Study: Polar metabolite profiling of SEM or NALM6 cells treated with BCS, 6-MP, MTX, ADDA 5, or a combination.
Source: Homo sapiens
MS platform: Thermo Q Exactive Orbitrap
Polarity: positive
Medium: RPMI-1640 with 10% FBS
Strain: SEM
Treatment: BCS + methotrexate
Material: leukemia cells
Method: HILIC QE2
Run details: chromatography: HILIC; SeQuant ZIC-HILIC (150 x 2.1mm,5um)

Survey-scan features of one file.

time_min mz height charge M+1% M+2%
15.79 276.196 1.2e6 - - -
15.79 218.186 1.7e5 - - -
15.79 161.096 1.6e5 1 14 -
15.82 129.066 2.7e5 - - -
15.82 147.077 2.1e5 - - -
15.82 172.133 1.5e5 - - -
15.84 102.055 6.4e5 - - -
15.87 554.905 1.1e5 - - -
15.90 456.938 4.3e5 1 17 8
15.90 430.001 2.6e5 1 14 9
15.90 434.956 2.4e5 1 15 -
15.90 277.199 2.1e5 - - -
15.90 89.071 2.0e5 - - -
15.95 339.264 1.2e5 - - -
15.97 207.098 1.4e5 - - -
16.05 189.087 1.1e5 - - -
16.08 149.023 1.2e6 - - -
16.31 206.114 3.3e5 - - -
16.31 119.082 1.6e5 - - -
16.39 798.998 1.6e5 1 36 -
16.41 236.124 7.2e5 - - -
17.06 149.023 1.2e6 - - -
17.08 177.087 2.0e5 - - -
17.27 164.103 4.9e5 - - -
17.37 421.000 1.1e5 - - -
17.60 166.090 8.2e5 - - -
17.63 297.960 1.1e5 - - -
17.70 165.094 1.3e5 - - -
17.76 149.023 1.3e6 - - -
17.78 142.939 2.1e5 - - -
17.81 165.080 1.6e5 - - -
17.86 166.085 1.6e5 - - -
17.88 165.081 1.5e5 - - -
17.94 135.077 3.7e5 1 5 -
17.94 165.081 1.3e5 - - -
18.04 296.926 1.6e5 - - -
18.04 374.903 1.6e5 1 17 -
18.07 149.023 1.2e6 - - -
18.12 143.040 1.7e5 - - -
18.12 105.066 1.4e5 - - -
18.19 149.023 1.3e6 - - -
18.19 440.943 1.3e5 1 18 -
18.25 164.921 6.1e5 - - -
18.27 144.928 3.3e5 - - -
18.27 186.944 3.0e5 1 14 13
18.27 164.930 2.0e5 - - -
18.27 202.922 1.4e5 - - -
18.30 226.937 1.9e5 - - -
18.32 204.913 3.2e5 - - -
18.32 310.877 2.5e5 - - -
18.32 292.908 2.1e5 - - -
18.32 270.884 1.9e5 - - -
18.32 186.912 1.5e5 - - -
18.35 376.848 1.6e5 - - -
18.35 416.841 1.5e5 - - -
18.35 358.880 1.3e5 - - -
18.43 139.123 3.2e5 - - -
18.50 140.972 1.8e5 - - -
18.50 111.092 1.6e5 - - -
18.52 149.023 1.4e6 - - -
18.52 237.164 1.9e5 - - -
18.55 316.188 2.1e5 - - -
18.55 180.964 2.0e5 - - -
18.55 163.112 1.9e5 - - -
18.55 147.169 1.6e5 - - -
18.55 266.172 1.1e5 - - -
18.57 212.033 1.7e5 - - -
18.60 420.318 1.7e5 - - -
18.60 72.757 1.6e5 - - -
18.62 334.865 3.2e5 - - -
18.62 400.837 2.2e5 - - -
18.62 425.287 2.1e5 - - -
18.62 74.060 2.0e5 - - -
18.62 77.642 1.9e5 - - -
18.65 813.774 1.1e6 - - -
18.65 866.760 9.6e5 - - -
18.65 413.859 9.1e5 - - -
18.65 129.139 6.2e5 - - -
18.65 128.969 5.9e5 - - -
18.65 876.275 5.5e5 - - -
18.65 815.747 5.2e5 - - -
18.65 666.321 4.1e5 - - -
18.65 835.756 3.5e5 - - -
18.65 113.107 3.2e5 - - -
18.65 553.313 2.9e5 - - -
18.65 634.847 2.3e5 - - -
18.65 542.322 2.3e5 - - -
18.65 208.933 1.9e5 - - -
18.67 685.828 1.2e6 - - -
18.67 332.869 1.0e6 - - -
18.67 593.832 7.8e5 1 35 -
18.67 937.775 7.5e5 - - -
18.67 784.735 6.1e5 - - -
18.67 274.890 5.7e5 - - -
18.67 908.746 4.8e5 - - -
18.67 128.914 4.8e5 - - -
18.67 700.767 4.7e5 - - -
18.67 750.302 4.2e5 - - -
18.67 510.851 3.5e5 - - -
18.67 294.873 3.5e5 - - -
